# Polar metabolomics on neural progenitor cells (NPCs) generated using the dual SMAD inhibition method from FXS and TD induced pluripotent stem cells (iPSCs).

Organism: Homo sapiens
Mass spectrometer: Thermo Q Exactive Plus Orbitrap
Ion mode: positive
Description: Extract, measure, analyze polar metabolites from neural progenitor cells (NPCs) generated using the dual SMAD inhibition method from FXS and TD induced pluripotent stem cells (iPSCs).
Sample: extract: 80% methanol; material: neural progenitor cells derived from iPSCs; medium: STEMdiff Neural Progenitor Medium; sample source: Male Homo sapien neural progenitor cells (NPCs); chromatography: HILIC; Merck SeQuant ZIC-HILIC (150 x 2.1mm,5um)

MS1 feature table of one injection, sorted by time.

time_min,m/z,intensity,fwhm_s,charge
3.62,93.045,4.4e4,9,-
3.65,99.075,8.0e4,67,-
3.65,197.129,5.6e4,10,-
3.67,100.022,1.0e5,24,-
3.67,195.081,8.4e4,13,-
3.67,560.471,6.2e4,43,-
3.67,393.208,5.4e4,19,-
3.67,154.061,5.3e4,23,-
3.67,105.070,4.0e4,11,-
3.69,274.055,2.3e5,13,-
3.69,88.048,7.8e4,63,-
3.69,126.128,7.5e4,47,-
3.69,147.113,7.5e4,57,-
3.69,120.056,6.4e4,67,-
3.69,285.094,6.0e4,31,-
3.69,176.143,5.7e4,43,-
3.69,404.236,5.4e4,19,-
3.69,388.393,5.2e4,40,-
3.72,113.071,4.6e5,169,-
3.72,134.060,4.5e5,13,-
3.72,242.284,4.0e5,26,1
3.72,149.082,3.2e5,98,-
3.72,214.253,2.9e5,68,-
3.72,148.087,2.4e5,121,-
3.72,228.232,2.3e5,182,-
3.72,124.076,1.8e5,24,-
3.72,164.093,1.6e5,108,-
3.72,109.032,1.4e5,16,-
3.72,136.112,1.2e5,120,-
3.72,368.425,1.1e5,107,-
3.72,157.097,1.0e5,120,-
3.72,171.078,8.7e4,14,-
3.72,153.102,8.5e4,68,-
3.72,113.091,8.1e4,91,-
3.72,283.175,7.4e4,27,-
3.72,103.087,6.9e4,54,-
3.72,148.090,6.8e4,30,-
3.72,173.078,6.7e4,33,-
3.72,494.566,5.5e4,14,-
3.72,232.170,5.3e4,17,-
3.74,95.061,6.4e5,111,-
3.74,85.077,5.0e5,78,-
3.74,109.076,3.8e5,107,-
3.74,155.154,3.6e5,77,-
3.74,196.078,3.3e5,14,-
3.74,163.098,3.1e5,169,-
3.74,138.066,2.5e5,189,-
3.74,120.102,1.7e5,41,-
3.74,179.093,1.6e5,162,-
3.74,139.087,1.5e5,151,-
3.74,234.185,1.4e5,108,-
3.74,161.082,1.1e5,131,-
3.74,128.144,1.0e5,93,-
3.74,157.134,9.2e4,93,-
3.74,118.123,9.1e4,165,-
3.74,167.118,8.5e4,76,-
3.74,349.183,8.5e4,39,-
3.74,137.107,7.6e4,51,-
3.74,189.113,7.5e4,95,-
3.74,205.108,7.3e4,57,-
3.74,187.098,7.1e4,54,-
3.74,106.053,7.0e4,51,-
3.74,133.097,5.7e4,29,-
3.74,207.124,5.2e4,14,-
3.76,277.199,4.2e5,189,-
3.76,226.118,3.1e5,26,-
3.76,137.046,5.9e4,13,-
3.76,211.133,5.1e4,27,-
3.79,181.108,7.7e4,88,-
3.79,146.154,7.5e4,50,-
3.79,256.263,7.4e4,81,-
3.79,198.128,7.3e4,31,-
3.79,248.201,6.4e4,46,-
3.79,105.074,5.8e4,19,-
3.79,181.097,5.2e4,17,-
3.79,204.087,4.9e4,21,-
3.79,107.071,4.6e4,9,-
3.79,206.103,4.6e4,14,-
3.81,150.055,5.3e5,17,-
3.81,102.092,4.1e5,172,-
3.81,125.107,2.0e5,84,-
3.81,155.081,1.0e5,112,-
3.81,229.155,9.6e4,43,-
3.81,259.190,9.4e4,171,-
3.81,148.023,6.9e4,19,-
3.81,146.060,6.2e4,30,-
3.81,122.060,6.0e4,51,-
3.81,192.102,5.9e4,39,-
3.81,148.112,5.9e4,11,-
3.81,183.095,5.5e4,9,-
3.81,130.123,5.1e4,11,-
3.84,151.062,7.0e4,13,-
3.84,206.067,7.0e4,61,-
3.84,225.196,6.5e4,40,-
3.86,448.290,7.1e4,11,-
3.86,165.091,5.7e4,14,-
3.86,123.081,5.1e4,46,-
3.88,407.269,1.6e5,88,-
3.88,159.157,9.2e4,172,-
3.88,232.166,8.5e4,10,-
3.88,550.628,5.1e4,19,-
3.88,198.112,5.0e4,11,-
3.91,128.954,6.0e5,78,-
3.91,218.211,1.9e5,38,-
3.91,150.103,1.8e5,161,-
3.91,135.067,1.3e5,174,-
3.91,209.102,1.1e5,34,-
3.91,111.067,7.3e4,63,-
3.91,150.091,6.4e4,27,-
3.91,269.211,6.1e4,24,-
3.91,197.129,5.3e4,20,-
3.91,111.044,5.1e4,17,-
3.91,200.201,5.1e4,20,-
3.91,233.152,4.3e4,14,-
3.93,200.143,2.7e5,34,-
3.93,149.074,2.6e5,34,-
3.93,185.128,1.2e5,23,-
3.93,243.185,1.2e5,27,-
3.93,185.111,1.2e5,77,-
3.93,133.076,9.0e4,57,-
3.93,94.066,8.9e4,100,-
3.93,85.029,8.7e4,23,-
3.93,213.138,8.7e4,33,-
3.93,136.076,8.6e4,108,-
3.93,233.078,8.6e4,47,-
3.93,227.126,7.9e4,11,-
3.93,160.087,5.7e4,14,-
3.93,204.051,5.7e4,14,-
3.93,217.118,5.7e4,14,-
3.93,82.066,5.3e4,13,-
3.93,212.085,4.7e4,13,-
3.93,186.149,4.4e4,13,-
3.95,150.113,5.4e5,21,-
3.95,150.077,7.1e4,64,-
3.95,286.237,5.2e4,17,-
3.98,156.102,1.8e5,27,-
3.98,111.075,4.8e4,7,-
3.98,141.051,4.4e4,10,-
4.00,211.133,7.3e4,13,-
4.00,76.076,5.1e4,14,-
4.03,232.167,7.4e4,9,-
4.03,269.161,5.9e4,17,-
4.03,189.123,4.4e4,14,-
4.05,172.043,1.6e5,40,-
4.05,515.413,9.6e4,104,-
4.05,408.273,5.7e4,19,-
4.05,122.027,4.7e4,7,-
4.07,75.100,2.0e5,182,-
4.07,224.092,6.6e4,10,-
4.07,154.990,5.9e4,30,-
4.07,171.138,4.3e4,20,-
4.10,268.104,3.5e5,16,-
4.10,128.107,1.6e5,118,-
4.10,306.072,1.6e5,23,-
4.10,222.147,1.3e5,24,-
4.10,96.056,1.3e5,108,-
4.10,165.091,4.7e4,11,-
4.12,266.080,5.2e5,26,-
4.12,288.253,2.4e5,24,-
4.12,128.071,2.3e5,179,-
4.12,96.045,1.1e5,140,-
4.12,142.061,1.0e5,103,-
4.12,307.106,8.1e4,16,-
4.12,203.103,8.0e4,20,-
4.14,343.189,1.0e5,14,-
4.14,121.076,1.0e5,88,-
4.14,139.075,1.0e5,19,-
4.14,101.060,7.7e4,64,-
4.14,489.213,6.7e4,7,-
4.14,118.069,5.1e4,29,-
4.17,481.180,2.7e5,18,1
4.17,455.185,2.2e5,24,-
4.17,487.188,2.1e5,20,-
4.17,222.094,1.5e5,9,-
4.17,94.046,6.9e4,20,-
4.19,325.179,6.2e5,24,-
4.19,220.514,1.3e5,7,-
4.19,225.123,1.2e5,20,-
4.19,176.093,1.1e5,104,-
4.19,178.108,1.0e5,101,-
4.19,208.133,9.0e4,21,-
4.19,352.248,6.6e4,30,-
4.22,433.203,5.9e5,18,1
4.22,222.101,4.0e5,17,-
4.22,709.390,2.8e5,11,1
4.22,676.293,2.2e5,21,-
4.22,83.086,1.4e5,14,-
4.22,76.257,1.3e5,13,-
4.22,116.107,1.2e5,21,-
4.22,100.824,1.0e5,6,-
4.22,295.168,9.8e4,11,-
4.22,177.077,9.4e4,78,-
4.22,267.083,7.3e4,25,-
4.22,267.159,6.7e4,70,-
4.22,82.066,6.5e4,13,-
4.22,155.093,5.3e4,21,-
4.24,262.069,2.1e5,27,-
4.24,923.396,1.4e5,11,-
4.24,309.184,1.3e5,18,-
4.24,283.168,1.2e5,16,-
